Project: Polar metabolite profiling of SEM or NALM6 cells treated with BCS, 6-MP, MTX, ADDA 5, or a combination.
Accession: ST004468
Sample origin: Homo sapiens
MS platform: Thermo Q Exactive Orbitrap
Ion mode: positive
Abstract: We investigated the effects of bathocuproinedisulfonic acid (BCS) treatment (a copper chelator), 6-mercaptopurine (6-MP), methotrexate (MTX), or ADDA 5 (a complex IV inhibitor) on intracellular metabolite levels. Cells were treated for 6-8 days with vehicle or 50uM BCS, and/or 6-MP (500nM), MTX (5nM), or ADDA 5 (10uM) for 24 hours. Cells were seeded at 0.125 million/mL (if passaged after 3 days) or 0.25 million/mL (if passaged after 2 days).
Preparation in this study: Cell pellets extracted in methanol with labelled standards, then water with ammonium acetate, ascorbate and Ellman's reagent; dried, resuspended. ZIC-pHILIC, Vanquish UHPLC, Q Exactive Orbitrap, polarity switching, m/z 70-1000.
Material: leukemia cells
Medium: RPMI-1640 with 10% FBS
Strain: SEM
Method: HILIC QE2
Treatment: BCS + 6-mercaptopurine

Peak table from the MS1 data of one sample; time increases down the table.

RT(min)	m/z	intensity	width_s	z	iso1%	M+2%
2.36	445.051	7.5e5	7	-	-	-
2.36	151.087	7.5e5	9	-	-	-
2.36	174.149	4.7e5	9	-	-	-
2.36	432.085	4.6e5	7	-	-	-
2.36	405.140	3.2e5	15	-	-	-
2.36	798.630	2.8e5	12	-	-	-
2.36	736.575	2.6e5	10	-	-	-
2.36	663.453	2.4e5	15	-	-	-
2.36	81.394	2.3e5	12	-	-	-
2.36	800.614	2.1e5	12	-	-	-
2.36	108.068	1.7e5	39	-	-	-
2.36	87.623	1.7e5	21	-	-	-
2.36	84.285	1.5e5	12	-	-	-
2.36	181.991	1.4e5	25	-	-	-
2.38	198.149	7.0e5	4	-	-	-
2.38	336.064	5.3e5	6	-	-	-
2.38	163.133	1.6e5	10	-	-	-
2.41	133.076	1.5e6	6	-	-	-
2.41	177.066	7.4e5	4	-	-	-
2.41	250.118	6.0e5	9	-	-	-
2.41	341.170	4.0e5	6	-	-	-
2.41	147.055	3.3e5	4	-	-	-
2.41	279.097	2.8e5	22	-	-	-
2.41	200.103	2.4e5	6	-	-	-
2.41	241.081	2.4e5	9	-	-	-
2.41	208.155	2.3e5	43	-	-	-
2.41	277.140	2.2e5	13	-	-	-
2.41	240.109	2.1e5	7	-	-	-
2.41	793.591	1.9e5	16	-	-	-
2.41	197.140	1.7e5	62	-	-	-
2.41	196.156	1.7e5	13	-	-	-
2.41	208.108	1.7e5	24	-	-	-
2.41	187.119	1.5e5	19	-	-	-
2.41	212.103	1.5e5	7	-	-	-
2.46	102.066	1.1e6	7	-	-	-
2.46	103.050	3.2e5	15	-	-	-
2.46	132.077	2.9e5	9	-	-	-
2.46	141.114	2.9e5	28	-	-	-
2.46	101.107	2.7e5	15	-	-	-
2.46	152.093	1.8e5	7	-	-	-
2.46	113.082	1.7e5	22	-	-	-
2.46	263.161	1.6e5	15	-	-	-
2.46	139.070	1.3e5	30	-	-	-
2.48	88.022	1.9e5	242	-	-	-
2.48	118.061	1.9e5	10	-	-	-
2.51	136.063	7.2e5	9	-	-	-
2.51	150.074	4.1e5	15	-	-	-
2.53	114.091	1.0e6	19	-	-	-
2.53	168.066	2.1e5	16	-	-	-
2.53	170.100	1.9e5	15	-	-	-
2.53	207.135	1.4e5	24	-	-	-
2.58	120.068	2.0e5	10	-	-	-
2.61	200.184	1.7e5	42	-	-	-
2.61	91.050	1.6e5	15	-	-	-
2.61	203.093	1.3e5	6	-	-	-
2.61	172.133	1.2e5	13	-	-	-
2.63	124.093	9.7e5	33	-	-	-
2.63	124.095	4.7e5	37	-	-	-
2.63	89.060	4.5e5	21	-	-	-
2.63	179.112	2.0e5	37	-	-	-
2.66	366.075	1.1e6	24	-	-	-
2.66	769.555	6.6e5	7	-	-	-
2.66	99.068	5.3e5	22	-	-	-
2.66	138.091	2.7e5	10	-	-	-
2.66	124.099	2.3e5	56	-	-	-
2.66	208.016	2.2e5	21	-	-	-
2.66	154.134	1.8e5	31	-	-	-
2.66	343.113	1.3e5	12	-	-	-
2.66	128.107	1.2e5	15	-	-	-
2.68	197.092	5.0e5	22	-	-	-
2.68	168.123	4.4e5	15	-	-	-
2.68	251.102	4.4e5	21	-	-	-
2.68	130.086	3.8e5	44	-	-	-
2.68	179.027	3.1e5	19	-	-	-
2.70	124.074	1.5e5	28	-	-	-
2.70	167.112	1.2e5	22	-	-	-
2.73	294.054	6.6e5	22	-	-	-
2.73	170.045	3.0e5	22	-	-	-
2.73	285.094	2.5e5	84	-	-	-
2.73	298.096	2.4e5	16	-	-	-
2.73	203.112	1.5e5	19	-	-	-
2.75	196.156	1.2e5	10	-	-	-
2.78	100.087	1.3e6	13	-	-	-
2.78	107.060	1.2e6	12	-	-	-
2.78	102.074	7.2e5	19	-	-	-
2.78	98.074	4.0e5	27	-	-	-
2.78	229.119	3.8e5	77	-	-	-
2.78	191.112	2.2e5	34	-	-	-
2.78	166.117	2.1e5	104	-	-	-
2.78	139.106	1.7e5	34	-	-	-
2.78	274.141	1.6e5	25	-	-	-
2.78	181.145	1.6e5	13	-	-	-
2.78	163.133	1.5e5	16	-	-	-
2.80	194.140	8.7e5	15	-	-	-
2.80	231.135	6.5e5	18	-	-	-
2.80	206.140	5.5e5	25	-	-	-
2.80	233.151	4.5e5	9	-	-	-
2.80	249.145	3.2e5	9	-	-	-
2.80	245.151	3.1e5	7	-	-	-
2.80	224.150	2.5e5	28	-	-	-
